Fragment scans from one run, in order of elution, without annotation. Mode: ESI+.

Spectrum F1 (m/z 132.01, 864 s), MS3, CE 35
(86.0639 100)

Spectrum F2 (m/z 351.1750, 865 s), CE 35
(131.9590 3), (184.0077 1), (202.1906 2), (220.0316 100)

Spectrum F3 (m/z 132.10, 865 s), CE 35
(85.9258 100)

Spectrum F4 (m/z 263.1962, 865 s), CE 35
(115.9253 9), (132.0220 40), (134.9504 29), (165.9974 11), (173.0921 15), (221.8845 33), (227.9565 17), (235.1478 15), (245.2263 100), (246.0723 16)

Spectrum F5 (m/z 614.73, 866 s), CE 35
(462.9800 56), (465.2546 26), (483.0948 32), (498.0602 58), (499.3355 100), (555.9843 28), (557.0522 86), (570.0911 54), (579.1934 31), (596.1801 23)

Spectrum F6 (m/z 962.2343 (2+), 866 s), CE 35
(719.6387 5), (1697.2196 4), (1839.3409 49), (1850.5814 4), (1887.6083 13), (1899.3788 3), (1915.2289 5), (1916.0087 16), (1919.4833 3), (1920.7150 100)

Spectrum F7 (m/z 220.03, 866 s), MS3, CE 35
(129.9515 16), (173.7373 8), (183.9861 37), (201.9850 100)

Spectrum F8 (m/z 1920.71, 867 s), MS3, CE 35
(1822.0132 51), (1854.5264 100), (1859.6421 49), (1881.3362 16), (1885.8608 30), (1888.0388 43), (1894.7952 36), (1904.5229 16), (1906.1677 64), (1916.4302 31)

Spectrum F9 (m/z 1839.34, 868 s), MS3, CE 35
(526.9252 16), (826.5693 34), (1681.3636 12), (1743.8208 62), (1760.4606 11), (1797.3552 23), (1806.4667 15), (1823.7529 100), (1832.5009 12), (1836.1605 44)

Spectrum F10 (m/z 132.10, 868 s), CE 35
(85.9178 100)

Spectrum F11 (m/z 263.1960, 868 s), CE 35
(131.9437 100), (134.9822 28), (150.1042 7), (157.1270 6), (165.8763 7), (173.9365 8), (206.7611 10), (221.8796 15), (234.1074 6), (245.0746 52)

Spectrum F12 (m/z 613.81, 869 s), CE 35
(438.0784 52), (462.2402 62), (464.0153 62), (482.2017 91), (494.9642 61), (497.2237 58), (498.1540 60), (553.0859 53), (555.0865 100), (577.7230 75)

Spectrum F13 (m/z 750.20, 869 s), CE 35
(539.3089 17), (604.1932 24), (619.1508 100), (632.0142 35), (634.1111 25), (660.1304 38), (676.2703 24), (690.2054 27), (709.2623 34), (732.1252 53)

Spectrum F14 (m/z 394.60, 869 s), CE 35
(245.0453 31), (264.0485 100), (304.0926 55), (305.2359 20), (322.9547 32), (330.1425 25), (348.3937 35), (350.1152 27), (359.1225 58), (376.0756 22)

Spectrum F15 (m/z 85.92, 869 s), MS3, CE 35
(68.8680 100)

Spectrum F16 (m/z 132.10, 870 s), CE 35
(85.9236 100)

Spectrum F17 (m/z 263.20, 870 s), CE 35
(131.9330 31), (134.9761 17), (173.0460 46), (191.0020 21), (199.0115 25), (201.0311 18), (218.8920 19), (221.9086 65), (245.0440 100), (246.2947 19)

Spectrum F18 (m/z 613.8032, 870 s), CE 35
(394.4156 41), (462.1754 63), (482.2496 64), (483.2889 34), (495.1367 32), (496.8652 100), (498.2520 71), (555.0524 57), (577.2017 43), (595.1967 36)

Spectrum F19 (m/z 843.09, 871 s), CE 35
(565.3582 30), (571.1591 39), (576.5139 45), (634.0962 53), (674.4116 32), (708.9556 59), (710.8183 26), (712.2004 63), (727.2781 100), (804.9841 56)

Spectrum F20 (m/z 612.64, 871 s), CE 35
(206.7782 23), (462.3951 49), (463.1475 38), (467.0219 23), (481.2056 100), (496.1005 23), (497.0161 31), (555.1526 32), (569.4567 30), (575.8053 39)

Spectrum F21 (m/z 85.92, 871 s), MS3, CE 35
(68.8674 100)

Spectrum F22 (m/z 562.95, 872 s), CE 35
(340.2609 24), (341.2762 29), (359.4283 27), (431.2094 19), (446.4839 27), (447.1512 42), (472.2212 100), (490.3113 58), (544.3321 84), (545.2943 36)

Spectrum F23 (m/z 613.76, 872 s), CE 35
(394.1827 35), (465.1541 72), (482.4129 43), (483.0764 35), (498.0679 35), (523.0080 46), (555.4557 46), (556.1301 46), (576.9916 39), (595.3278 100)

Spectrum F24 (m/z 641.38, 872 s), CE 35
(221.1550 7), (343.1910 8), (361.2899 21), (364.2716 17), (379.3716 100), (382.2854 33), (400.3113 14), (407.2114 7), (510.0414 8), (604.7360 11)

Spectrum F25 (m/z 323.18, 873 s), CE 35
(131.9497 27), (189.0285 16), (192.0982 77), (194.0372 21), (216.0596 100), (265.0748 18), (279.1683 18), (285.1489 32), (287.1151 80), (305.2690 40)

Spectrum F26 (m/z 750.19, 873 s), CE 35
(235.9513 21), (514.3020 36), (538.1454 28), (603.2286 32), (604.3680 37), (661.0084 23), (675.1923 32), (690.0645 27), (703.9761 30), (714.2124 100)

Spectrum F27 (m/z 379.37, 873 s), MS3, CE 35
(221.0544 13), (224.2402 2), (242.2272 9), (251.1537 8), (279.1375 5), (343.3601 4), (344.1956 1), (351.3701 13), (361.3677 100), (362.3291 17)

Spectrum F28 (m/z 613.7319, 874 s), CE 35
(462.1853 52), (480.3013 63), (481.1193 57), (482.2404 100), (495.2180 58), (497.1349 61), (498.1428 61), (554.0303 46), (554.9601 78), (577.2963 50)

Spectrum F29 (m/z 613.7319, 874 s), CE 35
(423.3718 37), (427.3968 60), (463.1246 57), (497.1885 100), (498.4620 50), (499.3141 76), (503.3023 43), (555.3375 43), (557.1381 68), (570.2686 43)

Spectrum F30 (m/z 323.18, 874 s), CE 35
(132.1410 45), (192.0396 100), (194.0520 47), (212.0964 30), (216.0244 74), (265.0827 20), (277.1541 13), (279.1599 41), (286.9933 50), (305.2177 38)

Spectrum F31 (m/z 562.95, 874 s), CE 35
(340.2321 49), (341.1978 44), (431.0984 50), (434.2255 36), (445.1431 46), (447.1013 99), (472.2837 100), (490.2767 77), (544.3196 66), (545.1806 42)

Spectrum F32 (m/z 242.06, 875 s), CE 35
(113.0246 10), (123.9323 17), (149.1006 2), (152.0293 15), (169.9752 100), (186.1277 2), (195.9890 4), (210.0276 3), (224.1425 71), (225.2024 30)

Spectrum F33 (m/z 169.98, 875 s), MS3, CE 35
(152.0212 100)

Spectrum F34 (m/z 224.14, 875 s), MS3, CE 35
(72.4045 19), (137.2619 12), (152.0262 100), (163.7159 12), (166.1740 26), (178.2199 21), (195.7731 10)

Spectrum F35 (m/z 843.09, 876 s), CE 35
(602.6144 52), (631.2465 52), (633.5028 28), (690.0584 33), (693.9797 100), (702.0900 34), (711.5373 40), (726.1202 42), (727.0938 45), (777.6552 94)

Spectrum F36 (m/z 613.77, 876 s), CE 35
(404.3571 79), (406.3967 37), (421.3111 47), (423.2437 43), (462.0712 100), (464.1155 72), (482.3262 44), (483.1130 43), (498.4028 64), (555.1140 46)

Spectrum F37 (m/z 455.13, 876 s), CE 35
(236.0036 4), (264.1352 100), (286.1405 4), (323.2152 6), (324.1783 4), (326.0674 15), (397.1479 2), (411.1388 6), (437.3631 3), (438.1770 4)

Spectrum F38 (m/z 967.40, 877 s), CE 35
(369.9987 89), (503.4001 23), (753.8147 29), (776.1570 24), (836.1063 100), (837.1301 44), (852.3930 46), (854.8625 74), (900.6272 55), (948.7946 50)

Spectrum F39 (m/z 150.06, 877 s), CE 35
(103.9366 27), (132.9091 100)

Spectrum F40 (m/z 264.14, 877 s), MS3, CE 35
(70.9370 2), (134.8991 100), (174.1851 9), (228.1502 28), (246.0451 29)

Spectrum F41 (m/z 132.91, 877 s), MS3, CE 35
(56.9677 6), (60.8424 18), (75.0097 17), (76.8263 3), (84.8994 33), (86.9125 89), (88.8650 2), (104.8915 100), (114.9187 3)

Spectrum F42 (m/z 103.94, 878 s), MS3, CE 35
(55.9643 100)

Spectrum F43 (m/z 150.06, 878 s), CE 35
(102.0415 1), (103.9881 34), (132.9041 100)

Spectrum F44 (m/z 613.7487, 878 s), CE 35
(427.2128 50), (439.3506 39), (462.4324 38), (464.0118 100), (482.1437 31), (495.1773 42), (502.0120 38), (555.1746 30), (556.1126 43), (596.0220 40)

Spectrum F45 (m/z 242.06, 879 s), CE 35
(112.9833 9), (123.9651 54), (151.9590 30), (170.0089 68), (182.1666 7), (196.0578 13), (198.1194 12), (201.1632 6), (224.0587 100), (225.1265 29)

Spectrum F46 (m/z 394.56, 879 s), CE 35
(194.0311 38), (245.0943 40), (265.1576 46), (304.2322 75), (346.4223 77), (359.1310 100), (359.8023 55), (375.3683 37), (376.2834 48), (377.1326 95)

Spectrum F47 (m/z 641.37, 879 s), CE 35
(251.2147 9), (263.0506 10), (361.4289 35), (364.3776 18), (379.3093 100), (382.2321 21), (400.3638 21), (513.4604 10), (523.3100 9), (583.3150 14)

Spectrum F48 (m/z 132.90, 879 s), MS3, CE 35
(57.2056 1), (60.9160 10), (74.9707 13), (76.9346 3), (84.8494 32), (86.8633 97), (89.0695 3), (104.9079 100), (114.8471 10)

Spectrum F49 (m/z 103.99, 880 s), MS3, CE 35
(55.8425 100)

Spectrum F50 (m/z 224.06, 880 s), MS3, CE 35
(105.8600 12), (152.0173 21), (164.1888 100), (180.4317 8), (196.0144 47)

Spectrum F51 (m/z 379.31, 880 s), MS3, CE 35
(221.2076 24), (225.4138 5), (231.1629 7), (242.2173 2), (251.3608 13), (279.0323 4), (343.3595 2), (351.3671 20), (361.3103 100), (362.3058 5)

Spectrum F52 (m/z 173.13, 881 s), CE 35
(111.9620 12), (116.0454 17), (125.9654 20), (127.1061 55), (131.8562 100), (145.0274 16), (152.0226 26), (155.0828 89), (156.1315 69), (167.0237 11)

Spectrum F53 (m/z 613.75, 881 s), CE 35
(421.0336 68), (462.3743 50), (482.2668 100), (495.0834 51), (496.2548 46), (497.4747 84), (554.3107 57), (576.7752 44), (595.1736 71), (596.2078 49)

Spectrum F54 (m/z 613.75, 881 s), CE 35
(401.1224 38), (427.0361 48), (465.1780 61), (483.4149 36), (485.1835 37), (497.1496 48), (498.1223 74), (499.1509 100), (556.1072 55), (557.1402 71)

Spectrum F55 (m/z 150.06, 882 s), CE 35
(103.9240 30), (132.9077 100)

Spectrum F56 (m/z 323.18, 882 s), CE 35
(131.9745 26), (150.0176 19), (181.0416 31), (192.0714 100), (194.0063 74), (211.8364 21), (277.0550 22), (282.1658 25), (287.9722 18), (314.2776 17)

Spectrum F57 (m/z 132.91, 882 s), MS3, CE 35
(57.0063 5), (60.9348 18), (74.9195 16), (84.8720 34), (86.9654 97), (89.0208 11), (104.8618 100), (114.7944 3)

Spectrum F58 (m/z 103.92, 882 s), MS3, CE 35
(55.7982 100)

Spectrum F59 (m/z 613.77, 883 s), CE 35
(404.2371 64), (421.0464 57), (427.0605 50), (462.1292 90), (481.0040 62), (482.1423 100), (496.3204 49), (555.1486 96), (556.1679 50), (577.2179 90)

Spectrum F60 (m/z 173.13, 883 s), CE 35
(67.0309 11), (99.0347 10), (114.9709 19), (116.1421 29), (127.0065 82), (131.8874 100), (155.1508 64), (155.9909 10)

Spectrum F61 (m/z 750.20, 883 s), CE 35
(579.1694 27), (619.2216 78), (634.1722 32), (652.4543 27), (659.0002 30), (663.9022 31), (691.8848 100), (705.3798 33), (713.9811 48), (719.0532 39)

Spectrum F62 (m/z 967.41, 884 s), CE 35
(729.9937 28), (778.1013 39), (791.8267 20), (840.9151 78), (909.2698 55), (921.4074 100)

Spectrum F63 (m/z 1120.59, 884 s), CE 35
(361.1628 56), (578.1012 47), (991.0923 100), (1081.9762 79)

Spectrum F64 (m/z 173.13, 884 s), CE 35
(128.0936 22), (131.9536 100), (160.9582 33), (163.9083 21)

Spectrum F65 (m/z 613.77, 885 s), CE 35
(404.1729 68), (427.0922 42), (462.2424 100), (482.1473 70), (496.1658 80), (496.9464 78), (555.2001 92), (575.1127 51), (577.0515 78), (594.9017 41)

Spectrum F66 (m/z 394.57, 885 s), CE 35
(262.9610 66), (263.9842 47), (305.1347 31), (333.0502 20), (348.0050 20), (350.1982 36), (353.0165 20), (359.2280 100), (376.4445 34), (377.2248 33)

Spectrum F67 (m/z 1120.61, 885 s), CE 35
(936.8385 47), (953.1957 63), (985.8857 36), (989.0327 34), (1048.3973 100)

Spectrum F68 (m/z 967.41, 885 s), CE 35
(379.4520 48), (412.2079 28), (774.0811 70), (802.0563 100), (850.8613 49), (856.5995 45), (931.3391 86)

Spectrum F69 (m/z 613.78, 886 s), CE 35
(427.0942 79), (463.8741 34), (465.3441 44), (468.3593 31), (495.0527 34), (496.0726 41), (497.7629 50), (548.9575 100), (578.5255 60), (595.1640 67)

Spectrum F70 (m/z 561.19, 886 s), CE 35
(244.2596 9), (340.2674 100), (430.2462 6), (445.0610 10), (460.2508 26), (471.3589 14), (489.2773 27), (501.3558 8), (525.3336 9), (543.2520 94)

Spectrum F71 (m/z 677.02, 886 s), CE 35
(477.2399 59), (510.5657 49), (523.0367 40), (531.0481 52), (545.4856 90), (556.2390 41), (560.5003 45), (561.1887 87), (618.2007 77), (640.7053 100)

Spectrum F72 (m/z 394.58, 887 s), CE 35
(227.0355 11), (236.1099 16), (263.1194 25), (264.2811 15), (278.1777 16), (305.1217 11), (325.0812 13), (327.0631 14), (359.1106 100), (376.2062 33)

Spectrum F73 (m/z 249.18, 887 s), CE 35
(132.0762 34), (134.1736 89), (172.8496 81), (191.1396 32), (203.9135 55), (207.9582 90), (230.9756 100)

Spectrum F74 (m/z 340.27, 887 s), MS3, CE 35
(124.9650 5), (249.9601 100)

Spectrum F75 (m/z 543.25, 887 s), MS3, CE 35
(225.8481 13), (232.1941 28), (244.1797 10), (268.1204 7), (340.2020 100), (351.2509 31), (453.0946 48), (471.4265 26), (472.1796 10), (484.1973 16)

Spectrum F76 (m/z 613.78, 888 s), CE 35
(422.3251 26), (465.1868 45), (481.8516 28), (484.0092 38), (494.9645 30), (497.9307 26), (553.4070 27), (555.2408 97), (556.2073 28), (577.1898 100)

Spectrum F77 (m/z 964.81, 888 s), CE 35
(504.4439 66), (613.1926 73), (717.2347 45), (814.7917 55), (831.1160 39), (833.1383 34), (848.1135 67), (848.9651 100), (873.7433 65), (929.2316 42)

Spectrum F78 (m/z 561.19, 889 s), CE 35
(340.2672 100), (351.3143 9), (443.2073 15), (445.2476 16), (449.0351 12), (471.1570 27), (489.2292 21), (503.4020 8), (525.3088 7), (543.3171 79)

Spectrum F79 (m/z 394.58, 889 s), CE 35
(263.1276 68), (264.1364 36), (265.2123 29), (305.2743 66), (347.9359 46), (348.9672 49), (350.2694 81), (352.9969 44), (359.2379 100), (377.1798 67)

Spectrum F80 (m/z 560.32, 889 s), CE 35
(226.2032 10), (340.1726 100), (346.1628 9), (411.3810 10), (444.0336 15), (453.3016 12), (470.8937 8), (489.3244 17), (524.0026 11), (543.3046 58)

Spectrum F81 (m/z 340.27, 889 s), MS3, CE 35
(112.9244 13), (124.9560 37), (230.4479 10), (250.1685 100)

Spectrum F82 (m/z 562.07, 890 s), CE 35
(340.1493 100), (370.3593 10), (430.4332 9), (457.2042 9), (460.4485 22), (471.1994 31), (489.4715 18), (504.5573 13), (543.2681 87), (544.3535 34)

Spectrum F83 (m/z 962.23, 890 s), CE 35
(435.1599 29), (713.3526 27), (719.6359 21), (749.0833 37), (833.3237 100), (837.8849 35), (902.4344 18), (904.1626 17), (939.4852 23), (945.0161 20)

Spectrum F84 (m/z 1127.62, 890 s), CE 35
(571.7928 89), (750.6672 100)

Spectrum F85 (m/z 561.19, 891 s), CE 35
(177.0559 7), (244.0487 7), (332.9771 7), (340.2195 100), (460.1973 44), (471.2501 21), (489.3214 53), (501.1285 9), (523.0793 13), (543.3563 64)

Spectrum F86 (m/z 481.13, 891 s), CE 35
(244.1674 100), (331.2123 34), (351.1154 28), (351.9462 32), (362.8654 22), (365.1733 28), (423.1237 63), (434.9449 40), (462.2529 18), (472.9779 74)

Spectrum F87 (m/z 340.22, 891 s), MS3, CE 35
(147.7925 15), (249.9333 100), (268.1078 42)

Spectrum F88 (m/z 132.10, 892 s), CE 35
(85.9209 100)

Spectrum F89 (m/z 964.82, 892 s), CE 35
(704.3361 58), (720.8292 89), (810.9174 32), (816.0068 37), (833.2945 38), (835.0450 52), (878.8500 51), (905.9921 100)

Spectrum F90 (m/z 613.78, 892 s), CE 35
(409.3732 20), (410.2991 39), (460.4557 36), (483.3782 17), (497.1396 26), (498.2923 100), (523.0588 33), (552.3787 40), (556.0203 14), (575.3204 17)

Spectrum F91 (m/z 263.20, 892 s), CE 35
(131.9935 100), (173.0383 24), (190.1544 11), (201.0510 15), (216.9993 15), (218.2650 19), (222.0847 55), (234.8562 14), (244.9584 90), (246.1742 35)

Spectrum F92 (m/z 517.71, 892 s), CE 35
(367.2501 60), (386.2963 51), (387.2023 98), (399.4905 35), (421.2187 88), (428.3109 40), (457.2487 62), (458.6792 55), (460.1855 62), (481.1970 100)

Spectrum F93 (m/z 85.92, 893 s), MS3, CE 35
(69.0730 100)

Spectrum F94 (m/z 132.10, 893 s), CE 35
(85.8987 100)

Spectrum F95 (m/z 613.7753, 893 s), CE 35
(432.2386 34), (464.0701 57), (465.2786 59), (482.4589 47), (498.0003 37), (538.4943 66), (555.0206 100), (570.1480 50), (577.0306 38), (591.2126 74)

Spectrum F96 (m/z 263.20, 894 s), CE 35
(132.1175 78), (135.0316 26), (173.0036 38), (191.0981 17), (201.0110 19), (217.1265 27), (219.1490 20), (222.0202 100), (245.1440 65), (246.2087 17)

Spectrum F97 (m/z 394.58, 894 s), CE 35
(263.0400 74), (265.1002 36), (304.2278 85), (305.2383 66), (311.0603 62), (351.1073 100), (359.2140 42), (376.1667 90), (377.1619 48), (392.7811 35)

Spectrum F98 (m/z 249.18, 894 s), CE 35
(132.0175 24), (136.8942 7), (164.0430 11), (172.9577 74), (177.0972 12), (191.0361 47), (207.8472 14), (212.9217 8), (231.0831 100), (232.1817 7)

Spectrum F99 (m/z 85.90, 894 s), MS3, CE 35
(69.0140 100)

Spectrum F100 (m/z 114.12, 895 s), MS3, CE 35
(74.9597 100)

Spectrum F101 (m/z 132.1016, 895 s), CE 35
(85.9057 100)

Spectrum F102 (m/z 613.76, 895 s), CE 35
(394.4280 37), (439.3098 43), (481.9766 44), (496.1645 36), (497.1119 49), (555.7119 100), (571.9565 73), (578.2578 53), (595.6882 58), (596.5647 39)

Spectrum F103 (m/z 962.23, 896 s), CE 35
(622.0873 47), (816.1616 100), (831.9153 42), (833.9600 58), (844.5093 45), (846.2167 40), (872.2254 73), (887.1802 58), (911.8893 47), (926.1430 55)

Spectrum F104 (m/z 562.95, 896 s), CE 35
(341.3882 50), (412.9476 37), (432.0953 22), (433.0961 63), (447.1965 18), (461.2879 47), (472.3232 49), (516.9752 32), (544.3597 100), (545.5345 32)

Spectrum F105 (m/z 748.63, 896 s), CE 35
(613.9516 32), (618.9055 77), (620.0793 79), (627.9383 49), (630.2793 40), (631.0967 55), (632.3694 100), (633.2258 65), (690.2320 36), (712.3389 42)

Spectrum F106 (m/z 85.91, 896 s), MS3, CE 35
(68.9283 100)

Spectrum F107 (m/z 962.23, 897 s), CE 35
(719.3828 54), (811.9539 37), (828.2881 24), (830.8867 63), (844.1525 100), (874.0228 50), (878.5264 24), (886.3660 28), (902.2285 28), (923.8271 57)

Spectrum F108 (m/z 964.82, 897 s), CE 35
(620.9774 27), (694.0781 23), (719.8281 62), (721.5175 43), (832.8632 38), (899.1598 85), (899.9178 27), (906.4368 100), (928.2053 35), (947.1818 56)

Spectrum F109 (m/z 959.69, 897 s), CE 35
(766.6232 41), (805.3952 100), (833.8635 28), (843.7539 85), (885.8203 63), (897.4288 90), (900.8013 23), (902.1985 47)

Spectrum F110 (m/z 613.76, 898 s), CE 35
(404.3270 59), (482.1700 100), (483.1872 59), (496.0196 39), (497.2521 87), (498.3787 65), (553.5685 39), (555.4203 50), (556.3115 52), (576.9305 54)

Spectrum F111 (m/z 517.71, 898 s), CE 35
(336.0212 35), (366.1008 83), (367.9636 49), (387.3679 44), (401.1098 38), (403.3776 75), (421.2970 100), (472.2947 26), (479.3451 25), (482.0590 44)

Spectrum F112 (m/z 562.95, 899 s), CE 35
(340.3779 32), (341.1621 47), (433.0445 36), (445.1044 32), (447.0218 50), (461.2578 41), (472.2320 45), (526.7375 54), (544.2203 100), (545.4318 40)

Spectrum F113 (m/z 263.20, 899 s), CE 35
(131.9578 42), (134.9889 22), (173.0245 9), (191.1834 15), (202.8058 8), (216.9823 22), (222.0489 100), (235.2336 9), (245.1439 83), (246.1965 32)

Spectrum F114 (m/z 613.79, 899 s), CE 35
(385.1308 57), (401.1970 47), (413.0559 46), (427.1934 44), (495.6938 73), (498.2449 52), (555.3878 95), (567.3860 83), (575.7603 100), (577.3817 76)

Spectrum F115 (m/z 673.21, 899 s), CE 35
(402.0259 30), (404.1507 36), (439.1077 38), (448.6911 39), (522.1529 60), (541.0602 40), (557.0822 77), (615.4057 90), (627.7823 57), (655.3622 100)

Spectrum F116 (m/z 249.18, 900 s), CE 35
(114.8716 22), (117.9563 11), (119.9207 12), (131.9488 19), (133.1196 12), (173.0888 44), (191.0618 78), (208.0520 15), (230.9816 100), (232.1833 15)

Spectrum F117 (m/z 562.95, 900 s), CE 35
(340.0793 55), (341.1515 44), (387.1268 27), (431.6516 35), (434.1786 36), (444.3000 24), (504.6113 27), (526.9805 39), (544.2033 100), (545.3718 45)

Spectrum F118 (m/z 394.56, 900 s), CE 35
(263.2401 50), (263.9869 35), (264.9601 60), (266.0613 28), (303.9937 53), (330.3658 26), (358.1121 71), (359.0670 100), (376.2758 34), (377.3014 81)

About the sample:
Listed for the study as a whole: food metagenome, blank sample
Instrument: LTQ-FT (Thermo Fisher Scientific)
Run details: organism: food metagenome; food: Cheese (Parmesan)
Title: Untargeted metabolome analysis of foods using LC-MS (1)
